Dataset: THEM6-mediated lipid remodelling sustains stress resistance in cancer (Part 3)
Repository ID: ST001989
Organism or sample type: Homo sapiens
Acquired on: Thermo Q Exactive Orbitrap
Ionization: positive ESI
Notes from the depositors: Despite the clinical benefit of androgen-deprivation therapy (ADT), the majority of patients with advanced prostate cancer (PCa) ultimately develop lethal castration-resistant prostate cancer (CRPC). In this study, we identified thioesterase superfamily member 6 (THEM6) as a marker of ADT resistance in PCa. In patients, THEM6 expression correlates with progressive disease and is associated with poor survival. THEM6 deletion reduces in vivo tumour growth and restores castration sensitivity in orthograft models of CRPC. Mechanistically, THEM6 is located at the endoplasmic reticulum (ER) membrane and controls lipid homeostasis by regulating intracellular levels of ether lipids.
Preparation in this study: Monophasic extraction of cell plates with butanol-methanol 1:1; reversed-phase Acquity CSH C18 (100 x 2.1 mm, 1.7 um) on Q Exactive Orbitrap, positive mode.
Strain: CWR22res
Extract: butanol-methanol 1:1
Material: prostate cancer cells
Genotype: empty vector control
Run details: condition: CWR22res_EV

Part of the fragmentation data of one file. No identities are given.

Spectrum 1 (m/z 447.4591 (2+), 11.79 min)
m/z: 268.2987, 296.8091, 314.3283, 314.8299, 340.3191, 341.3521, 438.4529, 438.9465, 439.4459, 447.4579
Height: 0.12, 0.03, 0.08, 0.04, 0.14, 0.08, 0.05, 0.05, 0.02, 1.00

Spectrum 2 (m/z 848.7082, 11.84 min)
m/z: 59.9699, 61.8916, 80.1041, 80.9689, 136.1507, 184.0727, 624.4207, 848.6995
Height: 0.12, 0.12, 0.13, 0.13, 0.14, 1.00, 0.15, 0.27

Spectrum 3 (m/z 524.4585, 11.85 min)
m/z: 99.9918, 105.0689, 175.1488, 211.7565, 228.1828, 253.1952, 268.2169, 380.8751
Height: 0.40, 0.50, 0.52, 0.46, 0.46, 1.00, 0.68, 0.57

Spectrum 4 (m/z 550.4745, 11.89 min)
m/z: 58.0381, 66.8930, 92.8627, 144.0927, 145.1008, 344.7009, 400.1114, 433.9698
Height: 0.39, 0.39, 0.39, 1.00, 0.58, 0.54, 0.56, 0.58

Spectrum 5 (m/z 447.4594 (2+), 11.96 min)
m/z: 175.5872, 268.2995, 286.2469, 314.3274, 340.3200, 341.3518, 438.4525, 438.9508, 439.4441, 447.4573
Height: 0.04, 0.11, 0.05, 0.10, 0.13, 0.11, 0.11, 0.07, 0.05, 1.00

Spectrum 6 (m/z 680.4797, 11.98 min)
m/z: 107.0314, 130.8547, 297.7650, 308.9229, 370.6626, 551.3222, 607.3845, 663.4474
Height: 0.19, 0.18, 0.19, 0.22, 0.21, 0.59, 1.00, 0.69

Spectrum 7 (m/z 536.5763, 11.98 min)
m/z: 71.9113, 72.0475, 78.8770, 536.5743
Height: 0.04, 0.04, 0.04, 1.00

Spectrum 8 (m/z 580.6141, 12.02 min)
m/z: 57.0886, 58.0300, 116.0851, 177.9526, 212.9041, 264.7262, 435.1561, 546.9976
Height: 0.79, 0.76, 0.97, 0.85, 0.90, 0.95, 1.00, 0.93

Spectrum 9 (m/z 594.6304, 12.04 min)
m/z: 59.0605, 103.8995, 107.0063, 151.0833, 204.2133, 269.0901, 389.1677, 454.9750, 592.9717
Height: 1.00, 0.10, 0.10, 0.11, 0.13, 0.13, 0.12, 0.17, 0.14

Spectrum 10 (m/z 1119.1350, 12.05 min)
m/z: 239.8404, 329.7542, 536.5740, 957.7554
Height: 0.06, 0.07, 1.00, 0.09

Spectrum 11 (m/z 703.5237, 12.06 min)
m/z: 53.0041, 133.9408, 179.8819, 189.0782, 308.2531, 380.1747, 605.5466, 627.9763
Height: 0.04, 0.06, 0.04, 0.05, 0.05, 0.05, 1.00, 0.06

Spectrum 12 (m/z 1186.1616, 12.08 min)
m/z: 253.7402, 313.2715, 314.2760, 315.2789, 537.4428, 565.5496, 566.5545, 567.5592, 568.5591, 996.2123
Height: 0.11, 0.92, 1.00, 0.36, 0.12, 0.21, 0.53, 0.54, 0.26, 0.11
